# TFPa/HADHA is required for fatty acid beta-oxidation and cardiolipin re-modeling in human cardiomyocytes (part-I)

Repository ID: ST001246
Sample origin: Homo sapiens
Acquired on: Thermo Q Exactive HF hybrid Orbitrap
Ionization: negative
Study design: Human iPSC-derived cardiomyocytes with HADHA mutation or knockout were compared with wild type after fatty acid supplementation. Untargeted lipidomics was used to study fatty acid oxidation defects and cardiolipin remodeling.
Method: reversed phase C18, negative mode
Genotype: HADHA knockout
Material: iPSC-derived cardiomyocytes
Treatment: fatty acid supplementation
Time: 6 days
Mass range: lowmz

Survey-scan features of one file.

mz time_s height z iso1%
231.087 742 1.4e5 - -
100.913 742 1.2e5 - -
215.900 742 1.3e5 - -
212.927 742 1.6e5 - -
198.059 742 1.4e5 - -
185.081 743 2.0e5 - -
150.001 743 4.9e5 - -
212.059 743 3.1e5 - -
297.280 743 2.0e5 - -
253.217 743 1.8e5 - -
157.086 743 1.6e5 - -
229.108 743 1.4e5 - -
433.208 743 1.3e5 - -
461.239 743 1.3e5 - -
493.266 743 1.3e5 - -
459.327 743 1.2e5 - -
294.179 744 3.2e5 - -
146.986 744 2.5e5 - -
160.978 744 2.2e5 - -
245.103 744 2.1e5 - -
421.208 744 1.4e5 - -
447.223 744 1.2e5 - -
263.950 744 8.2e5 - -
465.234 744 1.3e5 - -
417.213 745 1.4e5 - -
331.176 746 1.6e5 - -
143.107 746 1.6e5 - -
225.113 746 1.6e5 - -
211.226 746 1.4e5 - -
437.239 746 1.2e5 - -
331.140 746 1.2e5 - -
171.138 747 6.6e5 - -
339.200 747 4.5e5 - -
241.108 747 3.3e5 - -
151.039 747 3.2e5 - -
473.283 747 2.8e5 - -
305.161 747 2.7e5 - -
391.198 747 2.5e5 - -
321.155 747 2.3e5 - -
217.028 747 2.2e5 - -
213.963 747 2.0e5 - -
274.181 747 1.8e5 - -
403.197 747 1.5e5 - -
137.060 747 1.5e5 - -
169.086 747 1.5e5 - -
319.140 747 1.4e5 - -
381.374 747 1.3e5 - -
275.114 747 1.2e5 - -
271.228 747 1.2e5 - -
239.096 747 6.7e5 - -
121.028 747 2.9e5 - -
215.092 747 2.5e5 - -
507.372 747 2.4e5 1 40
395.192 747 1.7e5 - -
435.332 747 1.7e5 - -
269.139 747 1.4e5 - -
186.113 747 1.3e5 - -
217.108 748 1.3e5 - -
259.119 748 3.2e5 - -
387.203 748 1.3e5 - -
311.296 750 2.3e5 - -
291.145 750 1.6e5 - -
450.315 750 1.6e5 - -
277.129 750 1.3e5 - -
265.947 750 2.7e5 - -
143.070 750 2.3e5 - -
258.252 751 3.8e5 - -
197.048 751 3.0e5 - -
171.102 751 2.9e5 - -
339.327 751 1.9e5 - -
169.086 751 1.6e5 - -
299.150 751 1.6e5 - -
359.171 751 1.5e5 - -
347.171 751 2.2e5 - -
228.205 751 1.5e5 - -
158.966 752 2.7e5 - -
134.893 753 7.1e5 - -
100.928 753 2.1e5 - -
311.169 753 8.7e5 - -
227.201 753 8.3e5 - -
286.036 753 4.9e5 - -
339.233 753 3.8e5 1 28
409.291 753 3.8e5 - -
297.244 753 3.6e5 - -
333.155 753 3.5e5 - -
269.212 753 3.3e5 - -
199.170 753 2.9e5 - -
265.148 753 2.7e5 - -
115.075 753 2.6e5 - -
129.055 753 2.5e5 - -
407.192 753 2.3e5 - -
100.952 753 2.3e5 - -
243.124 753 2.2e5 - -
282.252 753 2.1e5 - -
379.269 753 2.1e5 - -
213.186 753 2.1e5 - -
339.327 753 2.0e5 - -
199.097 753 1.9e5 - -
287.150 753 1.8e5 - -
383.175 753 1.8e5 - -
238.932 753 1.7e5 - -
271.119 753 1.7e5 - -
367.358 753 1.6e5 - -
139.075 753 1.5e5 - -
299.202 753 1.5e5 - -
299.259 753 1.5e5 - -
405.213 753 1.5e5 - -
270.252 753 1.4e5 - -
345.170 753 1.4e5 - -
449.239 753 1.4e5 - -
241.144 753 1.4e5 - -
243.160 753 1.4e5 - -
185.117 753 1.3e5 - -
313.165 753 1.3e5 - -
575.137 753 1.2e5 - -
349.187 753 1.2e5 - -
185.962 753 1.2e5 - -
212.021 754 4.3e5 - -
201.957 754 2.8e5 - -
375.203 754 1.5e5 - -
212.925 754 1.4e5 - -
211.230 754 1.4e5 - -
212.019 754 6.6e5 - -
228.981 754 1.8e5 - -
136.890 755 6.9e5 - -
212.065 755 6.1e5 - -
161.913 755 3.7e5 - -
158.982 755 3.6e5 - -
158.967 755 3.4e5 - -
273.135 755 3.0e5 - -
100.936 755 2.7e5 - -
202.030 755 2.7e5 - -
285.271 755 2.4e5 - -
153.868 755 1.3e5 - -
325.311 755 1.2e5 - -
373.187 755 1.7e5 - -
261.134 755 1.6e5 - -
211.097 755 1.3e5 - -
102.937 756 2.7e5 - -
212.132 757 6.6e5 - -
100.935 757 2.1e5 - -
132.922 757 2.0e5 - -
288.067 757 1.4e5 - -
158.981 757 3.9e5 - -
100.928 757 2.3e5 - -
329.176 757 2.2e5 - -
247.119 759 1.4e5 - -
387.956 759 5.4e5 - -
257.947 759 3.7e5 - -
227.092 759 2.5e5 - -
201.993 759 2.1e5 - -
245.984 759 1.9e5 - -
257.139 759 1.9e5 - -
315.145 759 1.6e5 - -
199.850 759 1.6e5 - -
140.964 759 1.4e5 - -
204.940 759 1.4e5 - -
118.923 759 1.4e5 - -
403.307 759 1.3e5 - -
185.910 759 4.5e5 - -
201.858 759 4.3e5 - -
145.050 759 2.9e5 - -
244.953 759 2.3e5 - -
198.864 759 1.9e5 - -
287.114 759 1.9e5 - -
274.015 759 1.7e5 - -
301.912 759 1.7e5 - -
394.288 759 1.6e5 - -
450.089 759 1.5e5 - -
301.217 759 1.4e5 - -
150.889 759 1.3e5 - -
260.899 759 1.2e5 - -
212.015 760 4.7e5 - -
259.901 760 4.2e5 - -
286.000 760 2.6e5 - -
135.894 760 1.9e5 - -
256.906 760 1.9e5 - -
113.925 760 1.8e5 - -
122.035 760 1.3e5 - -
216.934 760 8.2e5 - -
226.090 760 3.9e5 - -
218.931 760 3.2e5 - -
117.918 760 3.2e5 - -
174.933 760 3.0e5 - -
142.943 760 2.5e5 - -
290.028 760 1.9e5 - -
174.970 760 1.8e5 - -
173.081 760 1.7e5 - -
388.957 760 1.7e5 - -
111.019 760 1.6e5 - -
138.019 760 1.5e5 - -
212.927 760 1.5e5 - -
256.083 760 1.4e5 - -
137.034 760 1.2e5 - -
358.151 761 9.7e5 - -
273.979 761 6.8e5 1 19
112.984 761 6.6e5 - -
272.096 761 5.3e5 1 13
269.088 761 5.0e5 - -
166.032 761 3.9e5 - -
407.283 761 2.7e5 - -
220.020 761 2.6e5 - -
128.034 761 2.4e5 - -
298.130 761 2.2e5 - -
379.269 761 2.0e5 - -
175.060 761 1.8e5 - -
122.035 761 1.7e5 - -
187.097 761 1.6e5 - -
121.039 761 1.5e5 - -
165.018 761 1.3e5 - -
316.104 761 4.4e5 - -
256.973 761 3.2e5 - -
132.966 761 2.9e5 - -
302.089 761 2.6e5 - -
159.985 761 2.5e5 - -
254.958 761 2.2e5 - -
130.951 761 1.4e5 - -
255.072 761 1.3e5 - -
170.990 761 1.2e5 - -
258.080 761 1.2e5 - -
142.995 762 9.2e5 - -
157.011 762 6.8e5 - -
170.006 762 4.3e5 - -
102.955 762 3.4e5 - -
173.006 762 2.1e5 - -
118.968 762 1.3e5 - -
355.982 762 1.3e5 - -
412.967 762 9.0e5 - -
494.970 762 8.9e5 - -
202.987 762 6.8e5 - -
226.963 762 6.0e5 - -
240.978 762 4.4e5 - -
523.001 762 4.4e5 - -
154.995 762 3.0e5 - -
334.950 762 2.8e5 - -
125.042 762 2.5e5 - -
188.971 762 2.5e5 - -
352.978 762 2.2e5 - -
252.947 762 2.0e5 - -
155.001 762 1.9e5 - -
266.963 762 1.7e5 - -
308.966 762 1.6e5 - -
187.009 762 1.3e5 - -
387.026 763 5.9e5 - -
156.990 763 5.7e5 - -
455.014 763 4.7e5 - -
129.975 763 4.5e5 - -
299.006 763 3.3e5 - -
201.025 763 3.1e5 - -
220.960 763 3.0e5 - -
384.971 763 2.9e5 - -
284.990 763 2.3e5 - -
413.003 763 2.3e5 - -
316.984 763 2.2e5 - -
166.993 763 1.9e5 - -
495.006 763 1.4e5 - -
238.969 763 1.4e5 - -
302.962 763 1.3e5 - -
480.990 763 1.3e5 - -
331.000 763 3.9e5 - -
398.988 763 3.2e5 - -
305.060 763 2.3e5 - -
356.914 763 1.8e5 - -
404.985 763 1.5e5 - -
344.135 764 5.0e5 - -
174.954 764 2.1e5 - -
393.295 764 1.5e5 - -
116.933 764 9.3e5 - -
212.059 764 3.0e5 - -
394.263 764 1.2e5 - -
123.901 764 3.9e5 - -
116.933 765 9.1e5 - -
200.945 765 2.2e5 - -
118.923 765 1.8e5 - -
364.951 765 1.2e5 - -
282.948 766 2.0e5 - -
215.900 766 1.2e5 - -
211.226 767 1.7e5 - -
329.021 767 1.4e5 - -
156.980 768 8.9e5 - -
158.982 768 1.5e5 - -
411.024 768 1.4e5 - -
208.350 768 1.3e5 - -
211.230 768 1.2e5 - -
434.949 768 1.2e5 - -
283.969 768 3.8e5 - -
450.980 768 1.2e5 - -
134.894 769 6.9e5 - -
431.193 769 1.3e5 - -
492.991 769 1.3e5 - -
212.019 769 7.4e5 - -
212.135 769 2.3e5 - -
198.896 770 2.4e5 - -
200.892 770 2.0e5 - -
365.937 770 1.2e5 - -
303.233 771 1.3e5 - -
212.134 772 4.4e5 - -
314.969 773 1.5e5 - -
212.096 774 1.2e5 - -
106.040 774 4.7e5 - -
368.977 774 1.2e5 - -
115.919 776 8.4e5 - -
118.040 776 4.6e5 - -
119.946 776 3.8e5 - -
212.127 777 3.6e5 - -
142.040 777 1.6e5 - -
